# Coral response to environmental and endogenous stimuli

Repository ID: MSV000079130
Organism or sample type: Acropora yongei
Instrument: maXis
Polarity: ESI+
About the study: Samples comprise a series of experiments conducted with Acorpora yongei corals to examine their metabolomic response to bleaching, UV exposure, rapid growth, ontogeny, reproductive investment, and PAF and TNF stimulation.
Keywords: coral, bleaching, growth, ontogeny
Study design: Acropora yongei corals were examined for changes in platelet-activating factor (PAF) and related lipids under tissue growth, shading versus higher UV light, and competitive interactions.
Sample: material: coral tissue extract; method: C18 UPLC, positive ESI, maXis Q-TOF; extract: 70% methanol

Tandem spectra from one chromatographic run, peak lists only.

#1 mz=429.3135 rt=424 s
strong (>30%): 429.3150
medium (5-30%): 146.0692 158.9595 171.1584 225.1830 226.0498 227.1013 303.1066 315.1179 333.1637 363.2101 369.2074 387.2413 389.2154

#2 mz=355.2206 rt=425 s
strong (>30%): 93.0699 106.0653 119.0728 119.0874 134.0934 135.1037 143.0888 159.1184 174.1221 175.1152 176.1411 226.1607 229.1604 329.2053

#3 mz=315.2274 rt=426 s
strong (>30%): 105.0697 117.0689 119.0862 129.0693 131.0846 133.0994 145.1010 157.1020 159.1165 161.1335 173.1327 186.1341
medium (5-30%): 116.0581 185.1311

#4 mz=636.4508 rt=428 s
strong (>30%): 184.0733
medium (5-30%): 155.0000 177.0376 263.1229 303.1170 305.1265 341.1921 351.2082 355.2241 357.1369 362.9333 398.8980 451.2533 547.4160

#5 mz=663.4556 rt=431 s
strong (>30%): 184.0714 185.0924 235.0973 273.1467 299.1459 316.1471 317.2202 319.1834 319.2225 327.2117 402.9390 460.8800 601.4284 605.3882

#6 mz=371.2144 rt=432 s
strong (>30%): 245.1162
medium (5-30%): 109.0292 111.0458 143.0857 155.0921 164.0798 167.0880 169.0979 198.9116 246.1189 286.8832 289.1123 315.1718 355.2224

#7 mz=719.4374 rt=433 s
strong (>30%): 184.0742 245.1133 371.1843 371.2171
medium (5-30%): 104.1153 171.0782 215.0989 246.1146 287.2137 353.2173 361.2756 369.2019 386.2539 419.2812

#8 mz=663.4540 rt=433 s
strong (>30%): 184.0727
medium (5-30%): 158.9600 242.9246 262.9267 267.1776 324.2169 329.2084 336.8728 387.2559 403.2394 424.8498 465.3004 512.7731 557.3710

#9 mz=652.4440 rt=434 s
strong (>30%): 184.0727
medium (5-30%): 113.1020 158.9609 176.9719 185.0819 224.1163 226.0894 226.9490 349.1794 353.2094 391.2214 473.3540 529.3079 649.2968

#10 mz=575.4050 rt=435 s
strong (>30%): 112.0483 184.0678 238.9396 260.0527 262.9233 288.9259 304.9081 317.2099 349.1755 393.3260 394.3489 487.3676 505.3817 573.3118

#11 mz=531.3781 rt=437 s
strong (>30%): 531.3841
medium (5-30%): 123.9449 128.9575 150.9659 196.9624 206.0243 220.9417 262.9294 301.1801 321.1989 354.2285 471.8432 483.2635 529.3985

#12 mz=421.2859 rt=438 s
strong (>30%): 403.2802
medium (5-30%): 128.0619 147.0376 149.0258 149.0962 158.9697 184.0757 195.0372 204.1149 231.0503 332.2021 353.2153 385.2841 404.2819

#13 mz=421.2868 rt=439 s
strong (>30%): 403.2821 404.2871
medium (5-30%): 117.0726 147.0382 149.0233 167.0387 266.8973 275.1236 332.2026 353.2017 385.2735 386.2722 397.1671 405.2631

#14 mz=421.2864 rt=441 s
strong (>30%): 403.2802
medium (5-30%): 90.9733 142.0423 156.1345 159.0375 165.0156 173.1274 289.1828 332.1891 379.1753 385.2687 401.3028 404.2828 405.2831

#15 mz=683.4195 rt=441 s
strong (>30%): 353.2069
medium (5-30%): 174.9363 184.0738 262.9069 354.2114 355.2167 365.1474 373.4463 376.1702 529.1971 680.4835 681.3663
weak (<5%): 528.7715 680.4263

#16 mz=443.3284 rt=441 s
strong (>30%): 443.3345
medium (5-30%): 107.9738 200.1509 222.0139 282.1362 311.1704 356.9079 363.3001 374.2274 381.2009 381.2359 383.2513 405.1752 415.1870

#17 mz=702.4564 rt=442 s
strong (>30%): 184.0735
medium (5-30%): 158.9649 226.9529 235.1250 301.2012 362.9323 381.1741 492.0800 519.4096 547.4824 636.3945 644.3536 645.4532 702.4570

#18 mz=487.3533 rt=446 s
strong (>30%): 487.3592
medium (5-30%): 97.0624 150.0868 158.9922 248.9473 264.9274 272.9196 283.0862 289.1961 341.1371 377.8006 469.3045 472.3186 485.3041

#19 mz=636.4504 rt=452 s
strong (>30%): 184.0727 185.0759 226.9476 633.4120
medium (5-30%): 121.0770 169.1054 217.1130 231.1745 249.1580 332.9535 343.1842 347.1885 366.8811 416.2014

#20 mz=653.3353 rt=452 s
strong (>30%): 653.3432
medium (5-30%): 301.1356 373.2583 405.1786 531.3237 532.3228 557.3052 575.3113 576.3171 577.3173 593.3220 594.3369 609.3586 635.3309

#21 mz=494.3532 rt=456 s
strong (>30%): 220.9326 322.3433
medium (5-30%): 135.0079 213.0209 267.1832 274.9154 324.3556 325.1517 333.2507 340.3584 375.2092 417.3343 420.3257 435.2774

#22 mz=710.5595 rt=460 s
strong (>30%): 355.2247 378.3370 379.2321
medium (5-30%): 158.9723 237.1524 277.9568 353.2081 356.2266 360.2546 375.2909 377.3216 464.3602 547.8780 641.3237

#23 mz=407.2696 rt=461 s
strong (>30%): 295.1515 407.2725
medium (5-30%): 123.0734 124.0889 140.9556 149.0221 149.1374 177.1197 191.1710 199.1469 280.1872 301.0866 364.1021 405.2951

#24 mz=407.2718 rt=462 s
strong (>30%): 407.2743
medium (5-30%): 107.0926 109.1017 111.0770 123.1176 135.0066 144.9266 153.1326 175.1415 177.1250 281.1683 295.1522 296.1346 349.1973

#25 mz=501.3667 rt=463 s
strong (>30%): 501.3707
medium (5-30%): 158.9633 159.1152 167.0490 197.0825 199.0234 226.9504 248.9034 301.0625 323.0132 341.2511 443.3155 471.3158 499.3725

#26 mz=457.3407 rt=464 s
strong (>30%): 457.3453
medium (5-30%): 184.0713 207.1427 243.2127 295.1971 313.2099 338.1628 366.8798 391.0318 415.1870 415.9010 427.2933 449.2353 455.3171

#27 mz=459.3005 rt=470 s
strong (>30%): 457.3532
medium (5-30%): 176.9875 190.1325 198.9955 255.1179 257.0542 277.1809 288.9292 387.2945 388.3252 403.3242 404.3146 441.2986 457.3101

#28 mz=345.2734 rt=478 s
strong (>30%): 91.0588 105.0710 119.0863 131.0862 133.1009 145.1000
medium (5-30%): 96.9332 103.0508 104.0867 107.0857 120.0893 121.0968 134.1072 185.1331

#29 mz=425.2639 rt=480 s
strong (>30%): 189.0125 393.2428 394.2345 395.2510
medium (5-30%): 90.9771 127.1088 205.1227 220.9330 223.0679 299.2354 301.1422 310.8897 369.1994 393.7599

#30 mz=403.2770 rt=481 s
strong (>30%): 385.2707
medium (5-30%): 123.0782 137.0868 184.1194 195.0711 215.1415 227.0691 231.1568 273.1458 295.0816 319.2196 331.2677 363.2939 386.2737

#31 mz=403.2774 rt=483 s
strong (>30%): 385.2707 386.2730
medium (5-30%): 90.9773 121.0290 123.0781 165.1284 179.1399 197.0802 262.1883 292.2066 363.2914 364.2882 387.2768 403.2813

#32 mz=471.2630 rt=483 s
strong (>30%): 385.2718 386.2771 403.2803
medium (5-30%): 107.9678 163.1473 230.9994 252.9106 268.1479 307.1016 347.1001 387.2738 427.1542 458.9901 469.3100

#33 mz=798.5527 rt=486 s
strong (>30%): 184.0713
medium (5-30%): 125.0061 186.0737 226.9490 265.9617 391.9805 415.2881 417.2573 419.2375 419.2614 762.5042 780.5612 781.5473 798.5505

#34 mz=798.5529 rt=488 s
strong (>30%): 184.0738
medium (5-30%): 158.9636 185.0722 226.9513 383.2509 387.9330 419.3946 421.9089 498.9193 556.9049 762.5543 780.5582 796.5439 798.5602

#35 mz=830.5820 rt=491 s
strong (>30%): 184.0718
medium (5-30%): 185.0787 226.9487 244.9322 362.9225 365.2123 383.2477 384.2574 404.9135 421.9214 423.2265 620.4339 624.8498 830.5826

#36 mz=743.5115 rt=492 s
strong (>30%): 383.2575 384.2503
medium (5-30%): 174.1400 183.0677 196.9713 200.9572 226.9561 270.9742 355.2225 361.3098 385.2378 389.8922 424.8950 657.8750

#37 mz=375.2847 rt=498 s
strong (>30%): 123.0802 179.1426 296.1977 313.1984
medium (5-30%): 107.0927 125.0953 135.0784 135.1108 145.1042 153.0934 159.1147 176.1229 331.2187 332.2168

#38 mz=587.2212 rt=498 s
strong (>30%): 587.2292
medium (5-30%): 184.0678 200.9571 289.1999 298.8708 352.7134 357.2090 397.1597 419.2645 511.2197 527.2032 528.2091 543.2383 544.2750

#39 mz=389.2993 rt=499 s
strong (>30%): 123.0796 179.1420
medium (5-30%): 118.0719 119.0877 131.0875 138.1038 147.1152 167.1418 177.1282 187.1497 193.1575 333.2442 357.2883 389.3018

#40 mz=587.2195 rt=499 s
strong (>30%): 301.2097 432.1865 482.2189 484.2226 491.3474 500.2453 511.2235 512.2109 527.1990 527.2491 528.2038 543.2297 545.4811 570.2151

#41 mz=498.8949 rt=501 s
strong (>30%): 226.9510 497.2555
medium (5-30%): 111.0414 158.9631 224.9294 227.9601 228.9557 265.1414 294.9513 345.1039 386.0460 411.2749 429.2961 430.3027

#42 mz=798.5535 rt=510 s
strong (>30%): 184.0739
medium (5-30%): 185.0768 226.9558 336.9271 441.2934 781.5513 796.5518
weak (<5%): 186.0755 483.3658 593.8439 593.9264 616.8364 784.5559 796.4839

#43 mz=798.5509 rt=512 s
strong (>30%): 184.0726
medium (5-30%): 185.0755 265.9716 270.9737 362.9185 378.9196 482.3594 483.3642 549.2947 601.4431 635.4503 757.8573 780.5497 796.5647

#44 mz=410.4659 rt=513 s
strong (>30%): 410.4720
medium (5-30%): 124.9995 149.0233 184.0730 187.1122 187.2211 190.9400 197.0015 215.0621 242.2793 267.0404 270.3090 352.1414 404.2662

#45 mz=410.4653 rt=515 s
strong (>30%): 410.4707
medium (5-30%): 104.1110 186.2193 187.2294 211.1230 242.2841 293.1730 295.1527 362.1077 363.2864 389.1884 408.3723
weak (<5%): 243.2065 331.0714

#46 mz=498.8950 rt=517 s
strong (>30%): 158.9629 226.9512
medium (5-30%): 97.0291 219.2086 223.1123 294.9351 341.1812 362.9243 363.9237 429.1751 431.1026 431.3712 496.8364 497.3467

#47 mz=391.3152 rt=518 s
strong (>30%): 179.1427
medium (5-30%): 97.0644 105.0695 120.0891 121.0963 149.0159 159.1177 180.1431 187.1475 194.1654 219.1644 276.2338 336.2549 359.2829

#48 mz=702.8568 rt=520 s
strong (>30%): 226.9518
medium (5-30%): 158.9640 228.9556 280.8906 291.1183 291.1488 341.1518 362.9162 382.0948 386.2217 431.3061 449.1885 622.3840 687.4938

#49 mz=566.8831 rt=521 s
strong (>30%): 158.9633 226.9506
medium (5-30%): 227.9605 228.9496 240.0664 301.2110 314.8602 336.9231 379.2332 391.3307 419.2720 432.3058 501.3579 565.3523

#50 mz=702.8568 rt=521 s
strong (>30%): 226.9478
medium (5-30%): 147.1029 158.9652 184.0783 227.9569 290.1344 294.9397 336.9268 362.9295 431.3050 438.8850 480.8164 505.8821 679.7875

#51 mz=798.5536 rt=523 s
strong (>30%): 184.0714
medium (5-30%): 129.9855 185.0679 216.9164 226.9557 273.1860 336.9340 352.9222 354.8990 401.2746 421.9045 432.3264 582.8787 620.4144

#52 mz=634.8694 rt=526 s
strong (>30%): 158.9631 226.9515
medium (5-30%): 115.1172 220.9302 227.9603 243.9335 294.9410 307.1606 348.2613 362.9213 363.9356 445.2752 513.3586 598.8986

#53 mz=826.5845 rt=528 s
strong (>30%): 184.0723
medium (5-30%): 158.9670 226.9634 312.9596 421.9010 481.0956 482.8738 488.8639 622.9003 808.5947 809.5981 823.5705 824.5743 826.5899

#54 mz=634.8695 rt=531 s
strong (>30%): 226.9502
medium (5-30%): 104.1089 158.9700 216.9209 249.2583 265.9066 295.9326 311.2475 347.1882 364.9001 367.3333 575.4238 631.4279 631.5579

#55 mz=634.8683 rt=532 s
strong (>30%): 226.9514
medium (5-30%): 216.9284 268.2681 268.9367 289.1549 292.9211 294.9397 330.2392 362.9174 405.2676 430.9100 431.9299 500.8908 602.3369

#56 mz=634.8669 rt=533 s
strong (>30%): 226.9507
medium (5-30%): 158.9623 182.0967 217.9409 219.1294 233.1213 294.9426 295.8611 323.1890 327.9252 362.9189 430.9256 488.8405 502.8883

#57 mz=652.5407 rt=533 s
strong (>30%): 207.1773 226.9526 652.5504
medium (5-30%): 109.1009 133.0829 145.0587 189.1624 216.9197 242.9430 325.1561 335.1725 336.9236 362.9340 378.9025

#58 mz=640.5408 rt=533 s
strong (>30%): 90.9791 149.1353 153.1649 158.1229 178.1624 195.1796 226.9552 243.9615 268.9356 297.2048 298.2176 316.1686 345.1634 638.5327

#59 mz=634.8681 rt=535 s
strong (>30%): 226.9514
medium (5-30%): 126.0208 158.9643 228.9559 273.1075 293.1358 294.9513 362.9299 366.8877 366.9182 367.2766 564.8754 617.4794 632.1591

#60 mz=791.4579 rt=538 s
strong (>30%): 184.0733 226.9548 295.9393 330.2459 362.9257 390.8858 430.9082 431.9374 466.2225 515.2576 517.2880 605.4860 729.4677 730.5020

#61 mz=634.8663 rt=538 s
strong (>30%): 158.9590 226.9534 329.2428
medium (5-30%): 200.9492 216.9309 226.8824 274.1538 310.9209 330.2486 362.9392 366.8946 419.2596 433.8877 633.1640

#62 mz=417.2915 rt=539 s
strong (>30%): 385.2699 386.2702 387.2867 417.2938
medium (5-30%): 104.1048 120.0847 140.0803 151.1271 159.1477 179.1384 223.0914 365.2915 384.8734 385.3264

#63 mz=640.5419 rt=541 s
strong (>30%): 125.0974 139.1469 177.1569 248.1192 249.1533 249.2521 297.2035 356.2778 367.1846 378.9272 417.2927 446.8887 504.3392 573.3587

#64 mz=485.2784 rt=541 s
strong (>30%): 385.2670 417.2967 418.2983
medium (5-30%): 179.1384 213.0124 226.9545 263.1198 330.2498 386.2761 387.2902 415.2882 450.2480 482.8129 483.2622

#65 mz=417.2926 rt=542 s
strong (>30%): 385.2728 417.2971
medium (5-30%): 150.1289 273.2190 286.1281 289.2504 307.2292 363.2874 364.2798 365.2880 386.2716 387.2760 388.2779 389.2942

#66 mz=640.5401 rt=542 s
strong (>30%): 297.2041 336.9168 640.5486
medium (5-30%): 122.0380 185.0734 200.9523 226.9520 285.2804 295.1526 438.4841 500.4753 518.4879 582.8713 637.1368

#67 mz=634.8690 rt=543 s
strong (>30%): 226.9509
medium (5-30%): 158.9650 200.1537 227.9556 235.0118 288.1819 294.9417 362.9320 404.3263 430.9044 431.3217 437.1816 564.3073 633.1339

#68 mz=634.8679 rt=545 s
strong (>30%): 226.9497
medium (5-30%): 158.9651 159.9622 207.1396 219.1378 227.9518 281.9052 294.1309 296.8780 310.8506 336.9229 383.2197 479.2682 519.3947

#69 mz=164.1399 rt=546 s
strong (>30%): 120.0803 134.0960 135.1040 149.1171
medium (5-30%): 103.0537 116.9736 118.0717 121.0901 135.9772 136.1069 146.0982 148.1072 150.1185 164.1436

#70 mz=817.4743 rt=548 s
strong (>30%): 817.4857
medium (5-30%): 184.0648 226.9476 227.1075 336.9343 407.3533 420.8671 430.9210 466.2187 512.3981 531.8557 543.3141 544.2966 613.4023

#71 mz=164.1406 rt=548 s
strong (>30%): 120.0838 134.0953 135.1031 164.1442
medium (5-30%): 63.9930 99.9481 106.0654 107.0678 118.0739 121.0879 135.1298 136.1082 148.1086 149.1158

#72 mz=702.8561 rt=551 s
strong (>30%): 226.9510 294.9412 362.9284
medium (5-30%): 155.1094 158.9634 184.0652 267.1676 291.9002 294.9650 358.0409 419.2768 430.9144 438.5064 463.2032

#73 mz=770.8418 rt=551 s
strong (>30%): 184.0689 226.9519 362.9254
medium (5-30%): 124.9997 158.9664 294.9386 296.9404 401.2673 413.2738 430.9114 498.9094 499.3911 566.8949 703.4879

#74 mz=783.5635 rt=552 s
strong (>30%): 393.2963 413.2645
medium (5-30%): 184.0731 362.9258 394.3003 395.3016 414.2703 764.5672
weak (<5%): 135.0042 416.3268 514.8864 766.5761

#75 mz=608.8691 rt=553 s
strong (>30%): 200.9504 265.9584
medium (5-30%): 116.0477 129.9867 137.0514 172.1112 201.9567 226.9444 245.9420 252.8720 268.9494 294.9542 336.9304 514.8693

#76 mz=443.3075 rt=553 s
strong (>30%): 411.2843 413.3049 443.3100
medium (5-30%): 158.9645 333.2400 362.8613 389.3040 389.3568 390.3248 412.2889 414.3030 414.9636 416.3065 441.5112

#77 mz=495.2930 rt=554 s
strong (>30%): 495.2959
medium (5-30%): 146.9846 158.9621 216.9368 226.9492 244.8415 265.1735 289.1013 310.9490 337.2080 345.7138 360.3258 385.1936 493.3177

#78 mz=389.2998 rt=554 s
strong (>30%): 123.0802 137.0925 149.0236 179.1418
medium (5-30%): 101.0553 105.0756 109.0663 119.0858 135.0769 149.1009 149.1325 181.0880 184.9054 273.2155

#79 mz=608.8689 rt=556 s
strong (>30%): 200.9515
medium (5-30%): 172.1101 201.9510 226.9490 263.1293 267.9711 268.8449 268.9395 270.9759 306.8915 336.9254 437.3061 525.3867 576.8900

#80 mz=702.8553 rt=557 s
strong (>30%): 226.9516 294.9373 362.9216 362.9308
medium (5-30%): 121.1076 158.9607 227.9535 310.3073 320.8635 321.1631 363.9296 393.3098 428.8246 448.1726

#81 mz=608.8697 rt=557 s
strong (>30%): 200.9507 336.9251
medium (5-30%): 158.9610 197.9691 201.9569 265.9567 268.9331 269.8641 310.9246 337.9247 338.9425 393.2990 483.4251 605.4025

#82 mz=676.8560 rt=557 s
strong (>30%): 200.9509 226.9522 336.9272
medium (5-30%): 158.9596 160.9808 201.9539 207.1684 265.9629 268.9437 315.2311 338.9352 413.2708 582.8807 599.4384

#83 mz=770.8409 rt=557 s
strong (>30%): 184.0726 226.9500 362.9268 430.9093
medium (5-30%): 92.0584 186.0737 216.9222 227.9559 273.1498 294.9442 364.9173 431.9136 522.8796 709.8284

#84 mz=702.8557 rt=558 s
strong (>30%): 226.9505 362.9326
medium (5-30%): 227.9612 228.9408 270.9738 294.9358 333.1332 336.9217 363.9165 366.9105 383.9142 397.2271 700.5018 701.3447

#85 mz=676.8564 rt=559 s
strong (>30%): 200.9511 226.9522 336.9268
medium (5-30%): 117.0921 174.9495 266.8586 393.2784 404.9169 405.9129 427.2565 514.4999 533.5032 537.9132 582.8959

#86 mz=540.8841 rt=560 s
strong (>30%): 200.9533
medium (5-30%): 129.9879 130.9677 158.9623 160.9129 184.0679 201.9543 226.9553 230.9236 243.9460 310.9321 336.9310 369.2703 538.2735

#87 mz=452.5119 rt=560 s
strong (>30%): 452.5171
medium (5-30%): 90.9829 208.9542 214.2440 227.1947 234.1160 237.0024 271.3148 317.2064 320.8391 385.2178 386.1832
weak (<5%): 301.1528 330.2393

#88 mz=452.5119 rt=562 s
strong (>30%): 452.5179
medium (5-30%): 212.1710 226.9486 230.2766 251.1535 273.0349 312.1050 358.2025 387.1651 393.2861 410.9602

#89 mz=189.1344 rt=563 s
strong (>30%): 134.0964 149.1202
medium (5-30%): 91.0549 99.9680 103.0497 105.0777 106.9012 120.0805 135.1014 147.0885 150.1185 159.0901 173.1064 174.1154

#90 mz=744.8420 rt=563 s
strong (>30%): 200.9531 226.9501 336.9263 404.9159 472.8944
medium (5-30%): 201.2250 254.8984 378.9001 394.8860 447.8779 553.3365 582.8713 597.2529 742.9905

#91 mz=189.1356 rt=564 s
strong (>30%): 134.0977 149.1203 150.1234
medium (5-30%): 94.1109 134.9164 135.1037 145.0776 148.1257 149.1496 160.1108 163.1291 174.1117
weak (<5%): 172.2172
